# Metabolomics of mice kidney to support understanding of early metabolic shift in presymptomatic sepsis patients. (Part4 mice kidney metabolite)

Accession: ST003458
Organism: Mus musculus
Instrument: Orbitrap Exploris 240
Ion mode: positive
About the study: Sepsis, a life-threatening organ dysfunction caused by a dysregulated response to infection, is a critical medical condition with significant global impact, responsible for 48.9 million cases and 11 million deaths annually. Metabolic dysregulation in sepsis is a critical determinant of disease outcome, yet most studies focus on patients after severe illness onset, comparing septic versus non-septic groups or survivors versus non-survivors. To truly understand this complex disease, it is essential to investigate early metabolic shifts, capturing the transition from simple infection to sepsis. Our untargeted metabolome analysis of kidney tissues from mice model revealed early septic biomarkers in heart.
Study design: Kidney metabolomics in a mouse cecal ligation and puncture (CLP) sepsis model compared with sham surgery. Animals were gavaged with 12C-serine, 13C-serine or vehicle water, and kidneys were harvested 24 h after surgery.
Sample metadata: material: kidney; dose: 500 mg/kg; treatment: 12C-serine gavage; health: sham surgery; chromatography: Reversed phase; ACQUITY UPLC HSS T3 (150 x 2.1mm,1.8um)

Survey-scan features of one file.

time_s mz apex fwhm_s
639 341.209 4.2e5 4
639 352.246 1.8e5 5
640 468.390 5.3e5 6
640 749.464 1.7e5 4
641 532.352 5.9e5 5
641 452.395 5.6e5 5
642 727.450 2.3e5 6
643 87.077 2.7e5 66
643 261.221 1.8e5 6
643 401.338 1.7e5 5
643 733.551 1.7e5 3
644 688.521 3.7e5 5
644 705.438 2.9e5 5
645 644.495 4.8e5 5
647 683.424 4.1e5 5
647 601.472 2.1e5 6
647 661.411 5.1e5 5
648 556.442 6.0e5 6
648 576.378 2.6e5 5
648 496.421 5.9e5 5
649 639.398 6.4e5 5
650 617.385 7.5e5 5
650 701.409 1.9e5 115
651 513.419 2.3e5 5
652 595.372 8.5e5 6
653 424.364 3.6e5 7
654 368.425 3.2e5 75
654 672.490 1.9e5 5
654 336.326 3.1e5 11
655 573.359 8.6e5 7
655 540.447 3.9e5 5
655 620.404 1.8e5 5
656 628.463 2.4e5 6
657 551.346 9.1e5 5
658 399.359 4.6e5 5
658 776.574 1.9e5 5
659 529.332 8.4e5 5
660 732.547 4.0e5 5
661 507.319 5.8e5 6
661 584.473 1.9e5 6
662 255.232 3.6e5 8
662 253.214 8.4e5 5
662 688.521 5.4e5 5
662 540.411 3.0e5 7
662 953.583 1.7e5 5
663 237.221 1.7e5 5
664 485.306 3.9e5 6
664 496.385 2.3e5 7
664 644.495 6.9e5 5
664 952.578 1.9e5 6
665 522.356 1.6e6 8
665 600.468 1.0e6 5
666 908.552 3.3e5 5
666 71.086 2.4e5 18
666 429.240 2.3e5 9
666 672.490 1.8e5 5
667 556.442 1.3e6 5
668 864.526 3.9e5 6
668 358.368 1.9e5 5
669 512.416 1.5e6 5
669 413.266 1.2e6 11
669 312.363 1.8e5 11
671 468.390 1.7e6 5
671 107.070 7.6e5 8
671 820.500 4.4e5 6
671 297.240 2.4e5 5
672 292.285 3.2e5 4
672 584.437 2.8e5 6
672 424.363 1.8e6 5
672 654.332 1.6e6 5
672 659.288 3.5e5 5
672 637.305 2.9e5 5
672 407.337 1.9e5 4
673 380.337 1.2e6 5
673 776.474 4.6e5 6
673 363.311 8.0e5 5
674 319.284 1.2e6 5
674 336.311 8.0e5 5
675 732.448 3.6e5 6
675 540.411 2.4e5 7
677 269.248 3.0e5 8
677 688.421 2.6e5 6
679 280.264 2.4e5 5
680 644.395 2.4e5 7
684 746.563 2.8e5 8
685 289.274 2.0e5 19
687 702.537 4.8e5 7
688 87.084 2.4e5 18
689 658.510 6.5e5 8
690 614.484 8.4e5 9
693 570.458 9.6e5 9
693 553.408 5.0e5 26
695 526.431 1.0e6 9
695 683.294 6.8e5 112
695 554.410 1.8e5 18
696 548.452 2.0e5 26
697 685.436 3.6e5 211
698 677.335 1.4e6 116
698 482.405 1.0e6 8
698 660.309 9.0e5 110
